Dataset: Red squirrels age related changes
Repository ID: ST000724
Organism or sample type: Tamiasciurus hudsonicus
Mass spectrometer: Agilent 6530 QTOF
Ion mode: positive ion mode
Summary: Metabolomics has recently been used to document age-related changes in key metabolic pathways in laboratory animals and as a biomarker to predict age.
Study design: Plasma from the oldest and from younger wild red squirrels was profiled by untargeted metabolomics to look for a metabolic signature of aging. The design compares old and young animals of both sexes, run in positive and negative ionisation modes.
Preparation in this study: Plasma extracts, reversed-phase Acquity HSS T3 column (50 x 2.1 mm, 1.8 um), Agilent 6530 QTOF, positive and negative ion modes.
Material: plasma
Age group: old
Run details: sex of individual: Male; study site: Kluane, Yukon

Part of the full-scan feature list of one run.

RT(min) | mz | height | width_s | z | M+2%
22.05 | 325.231 | 3.1e3 | 5 | - | -
22.05 | 722.369 | 2.8e3 | 2 | - | -
22.06 | 347.221 | 1.4e4 | 3 | 1 | -
22.06 | 397.238 | 8.6e3 | 5 | - | -
22.06 | 524.276 | 6.5e3 | 3 | - | -
22.06 | 363.298 | 4.9e3 | 4 | - | -
22.06 | 270.625 | 3.8e3 | 3 | - | -
22.06 | 454.325 | 3.5e3 | 4 | - | -
22.06 | 189.163 | 3.3e3 | 3 | - | -
22.06 | 367.225 | 3.1e3 | 5 | - | -
22.06 | 625.419 | 3.1e3 | 3 | - | -
22.07 | 526.298 | 6.3e3 | 2 | - | -
22.07 | 349.237 | 3.8e3 | 6 | - | -
22.07 | 380.333 | 3.4e3 | 4 | - | -
22.07 | 195.119 | 3.0e3 | 5 | - | -
22.07 | 110.009 | 2.8e3 | 11 | - | -
22.08 | 508.339 | 6.8e3 | 5 | - | -
22.08 | 257.212 | 5.9e3 | 3 | - | -
22.08 | 842.504 | 5.9e3 | 4 | 1 | -
22.08 | 740.438 | 2.8e3 | 5 | - | -
22.08 | 399.253 | 1.9e4 | 3 | 1 | -
22.08 | 371.238 | 1.0e4 | 4 | - | -
22.08 | 331.230 | 7.8e3 | 3 | - | -
22.08 | 367.154 | 4.6e3 | 6 | - | -
22.08 | 182.984 | 4.0e3 | 11 | - | -
22.08 | 101.965 | 3.7e3 | 11 | - | -
22.08 | 239.153 | 3.6e3 | 5 | - | -
22.08 | 255.230 | 2.9e3 | 3 | - | -
22.08 | 372.235 | 2.8e3 | 4 | - | -
22.09 | 246.185 | 1.5e4 | 3 | 1 | -
22.09 | 424.363 | 1.1e4 | 5 | - | -
22.09 | 186.981 | 1.1e4 | 11 | - | -
22.09 | 145.954 | 1.0e4 | 12 | - | -
22.09 | 99.969 | 9.7e3 | 11 | - | -
22.09 | 140.994 | 8.3e3 | 11 | - | -
22.09 | 116.986 | 6.5e3 | 6 | - | -
22.09 | 345.239 | 5.5e3 | 4 | - | -
22.09 | 394.299 | 5.2e3 | 2 | - | -
22.09 | 126.985 | 4.4e3 | 4 | - | -
22.09 | 345.173 | 4.1e3 | 4 | - | -
22.09 | 361.139 | 3.9e3 | 4 | - | -
22.09 | 140.961 | 3.6e3 | 11 | - | -
22.09 | 425.358 | 3.6e3 | 3 | - | -
22.09 | 380.254 | 3.1e3 | 5 | - | -
22.09 | 408.335 | 2.9e3 | 4 | - | -
22.10 | 299.258 | 1.2e4 | 3 | 1 | -
22.10 | 307.227 | 1.1e4 | 2 | 1 | -
22.10 | 407.336 | 7.8e3 | 5 | - | -
22.10 | 684.409 | 6.6e3 | 3 | 1 | -
22.10 | 405.263 | 6.2e3 | 3 | 1 | -
22.10 | 245.162 | 4.2e3 | 3 | - | -
22.10 | 369.242 | 3.5e3 | 4 | - | -
22.10 | 511.317 | 3.4e3 | 5 | - | -
22.10 | 780.462 | 3.1e3 | 8 | 1 | -
22.10 | 535.324 | 3.1e3 | 5 | - | -
22.10 | 492.325 | 3.0e3 | 6 | 2 | -
22.11 | 715.441 | 1.3e4 | 2 | 1 | -
22.11 | 451.363 | 1.2e4 | 4 | 1 | -
22.11 | 866.520 | 6.2e3 | 4 | - | -
22.11 | 600.281 | 5.3e3 | 2 | - | -
22.11 | 706.399 | 3.6e3 | 3 | 1 | -
22.12 | 512.417 | 1.9e4 | 4 | 1 | -
22.12 | 604.296 | 6.7e3 | 5 | 1 | -
22.12 | 287.134 | 6.2e3 | 5 | - | -
22.12 | 104.107 | 4.8e3 | 10 | - | -
22.12 | 271.659 | 3.5e3 | 5 | - | -
22.13 | 801.985 | 1.3e4 | 4 | 2 | -
22.13 | 287.633 | 1.3e4 | 5 | 2 | -
22.13 | 289.633 | 1.1e4 | 5 | 2 | -
22.13 | 546.797 | 7.1e3 | 4 | - | -
22.13 | 547.800 | 6.7e3 | 4 | - | -
22.13 | 531.821 | 2.9e3 | 4 | - | -
22.13 | 807.965 | 1.2e4 | 4 | 2 | -
22.13 | 806.966 | 6.3e3 | 3 | 2 | -
22.13 | 806.465 | 3.7e3 | 2 | - | -
22.13 | 623.441 | 3.6e3 | 3 | - | -
22.14 | 819.964 | 7.0e3 | 4 | 2 | -
22.14 | 818.962 | 4.1e3 | 4 | 2 | -
22.15 | 810.977 | 1.7e4 | 4 | 2 | -
22.15 | 560.301 | 1.1e4 | 4 | 2 | -
22.15 | 559.300 | 6.3e3 | 4 | 2 | -
22.15 | 813.985 | 4.9e3 | 4 | 2 | -
22.15 | 561.799 | 4.6e3 | 4 | 1 | -
22.15 | 558.798 | 2.8e3 | 4 | - | -
22.16 | 822.978 | 6.1e3 | 2 | 2 | -
22.16 | 590.321 | 6.0e3 | 4 | 1 | -
22.16 | 634.372 | 2.8e3 | 4 | - | -
22.17 | 556.442 | 7.8e3 | 6 | 1 | -
22.17 | 563.311 | 5.6e3 | 4 | 2 | -
22.17 | 300.634 | 5.3e3 | 5 | 2 | -
22.18 | 605.422 | 1.1e4 | 5 | 1 | -
22.18 | 786.978 | 8.6e3 | 3 | 2 | -
22.18 | 789.981 | 6.0e3 | 2 | 1 | -
22.18 | 258.624 | 3.3e3 | 5 | - | -
22.18 | 600.469 | 3.2e3 | 4 | - | -
22.18 | 399.219 | 1.7e4 | 4 | - | -
22.18 | 524.287 | 1.5e4 | 2 | 1 | -
22.18 | 377.237 | 1.1e4 | 3 | 1 | 12
22.18 | 536.300 | 9.1e3 | 4 | 2 | -
22.18 | 973.624 | 8.6e3 | 3 | - | -
22.18 | 774.977 | 7.0e3 | 3 | 2 | -
22.18 | 777.977 | 6.0e3 | 2 | 2 | -
22.18 | 184.073 | 5.2e3 | 4 | - | -
22.18 | 535.309 | 4.7e3 | 4 | - | -
22.18 | 269.246 | 4.5e3 | 4 | - | -
22.18 | 538.300 | 3.5e3 | 4 | 2 | -
22.18 | 796.465 | 3.0e3 | 4 | 2 | -
22.19 | 515.313 | 1.7e4 | 3 | 2 | -
22.19 | 668.412 | 1.1e4 | 4 | 1 | 14
22.19 | 276.634 | 8.4e3 | 3 | - | -
22.19 | 499.348 | 6.9e3 | 5 | - | -
22.19 | 297.150 | 6.3e3 | 4 | - | -
22.19 | 763.466 | 5.6e3 | 4 | - | -
22.19 | 240.100 | 5.3e3 | 4 | - | -
22.19 | 762.977 | 4.8e3 | 2 | - | -
22.19 | 275.634 | 4.4e3 | 4 | - | -
22.19 | 419.278 | 4.2e3 | 5 | - | -
22.19 | 684.410 | 4.1e3 | 5 | - | -
22.19 | 649.448 | 4.0e3 | 4 | - | -
22.19 | 524.800 | 3.3e3 | 2 | - | -
22.19 | 277.630 | 3.1e3 | 2 | - | -
22.19 | 298.146 | 2.8e3 | 2 | - | -
22.20 | 690.400 | 8.7e3 | 4 | 1 | -
22.20 | 580.301 | 4.1e3 | 3 | - | -
22.20 | 329.246 | 3.6e3 | 4 | - | -
22.21 | 463.304 | 1.1e4 | 4 | - | -
22.21 | 718.428 | 9.6e3 | 6 | 1 | 61
22.21 | 454.293 | 8.1e3 | 5 | 1 | -
22.21 | 846.546 | 7.2e3 | 5 | 1 | 53
22.21 | 844.531 | 6.8e3 | 8 | 1 | -
22.21 | 830.549 | 6.2e3 | 5 | 1 | -
22.21 | 400.221 | 3.9e3 | 4 | - | -
22.21 | 329.242 | 3.9e3 | 6 | - | -
22.21 | 476.271 | 3.3e3 | 2 | - | -
22.21 | 682.397 | 2.9e3 | 3 | - | -
22.22 | 866.514 | 1.1e4 | 6 | 1 | -
22.22 | 283.263 | 1.1e4 | 6 | 1 | -
22.22 | 740.414 | 7.7e3 | 6 | 1 | -
22.22 | 216.093 | 5.6e3 | 3 | - | -
22.22 | 273.647 | 3.6e3 | 5 | - | -
22.22 | 890.560 | 3.3e3 | 7 | - | -
22.22 | 792.464 | 3.1e3 | 6 | 1 | 96
22.22 | 289.251 | 3.0e3 | 5 | - | -
22.22 | 906.556 | 3.0e3 | 7 | 1 | -
22.22 | 570.344 | 2.8e3 | 8 | - | -
22.23 | 618.378 | 1.2e4 | 3 | 1 | 17
22.23 | 744.442 | 1.1e4 | 5 | 1 | 43
22.23 | 722.426 | 1.1e4 | 4 | - | -
22.23 | 776.437 | 8.5e3 | 4 | 1 | -
22.23 | 373.236 | 7.8e3 | 5 | 1 | -
22.23 | 307.234 | 7.5e3 | 5 | - | -
22.23 | 766.437 | 6.9e3 | 3 | - | -
22.23 | 297.241 | 6.7e3 | 6 | - | -
22.23 | 438.292 | 4.6e3 | 3 | - | -
22.23 | 713.448 | 3.1e3 | 2 | - | -
22.23 | 424.275 | 2.8e3 | 2 | - | -
22.23 | 507.330 | 1.5e4 | 4 | - | -
22.23 | 864.502 | 1.2e4 | 6 | 1 | -
22.23 | 842.515 | 9.8e3 | 6 | 1 | -
22.23 | 353.176 | 6.7e3 | 3 | - | -
22.23 | 724.444 | 5.7e3 | 2 | - | -
22.23 | 732.436 | 5.5e3 | 2 | - | -
22.23 | 353.266 | 5.2e3 | 4 | - | -
22.23 | 754.434 | 4.8e3 | 6 | 1 | -
22.23 | 301.218 | 4.6e3 | 7 | - | -
22.23 | 872.559 | 4.5e3 | 6 | 1 | -
22.23 | 294.176 | 4.4e3 | 3 | - | -
22.23 | 760.438 | 4.4e3 | 7 | - | -
22.23 | 710.420 | 4.2e3 | 6 | - | -
22.23 | 358.243 | 3.8e3 | 3 | - | -
22.23 | 292.656 | 3.6e3 | 3 | - | -
22.23 | 884.535 | 3.1e3 | 7 | 1 | -
22.23 | 768.444 | 3.1e3 | 5 | - | -
22.24 | 551.356 | 1.6e4 | 4 | 1 | -
22.24 | 375.251 | 1.4e4 | 3 | - | -
22.24 | 715.440 | 1.2e4 | 3 | - | -
22.24 | 145.954 | 1.2e4 | 7 | - | -
22.24 | 341.214 | 1.1e4 | 2 | - | -
22.24 | 319.229 | 7.2e3 | 4 | - | -
22.24 | 277.216 | 6.2e3 | 4 | - | -
22.24 | 167.013 | 4.8e3 | 7 | - | -
22.24 | 294.250 | 4.5e3 | 6 | - | -
22.24 | 437.304 | 4.4e3 | 3 | - | -
22.24 | 142.990 | 3.6e3 | 7 | - | -
22.24 | 750.436 | 3.2e3 | 8 | 1 | 64
22.24 | 733.430 | 3.1e3 | 4 | - | -
22.25 | 349.237 | 1.5e4 | 4 | - | -
22.25 | 141.959 | 1.2e4 | 6 | - | -
22.25 | 140.994 | 8.8e3 | 7 | - | -
22.25 | 762.452 | 6.7e3 | 7 | 1 | -
22.25 | 870.532 | 6.2e3 | 4 | - | -
22.25 | 636.389 | 5.9e3 | 4 | 1 | -
22.25 | 194.613 | 5.3e3 | 3 | 2 | -
22.25 | 116.986 | 5.2e3 | 6 | - | -
22.25 | 305.246 | 5.0e3 | 6 | - | -
22.25 | 345.233 | 5.0e3 | 5 | - | -
22.25 | 704.407 | 4.1e3 | 6 | 1 | -
22.25 | 101.965 | 4.0e3 | 8 | - | -
22.25 | 465.289 | 3.7e3 | 5 | - | -
22.25 | 291.232 | 3.4e3 | 3 | - | -
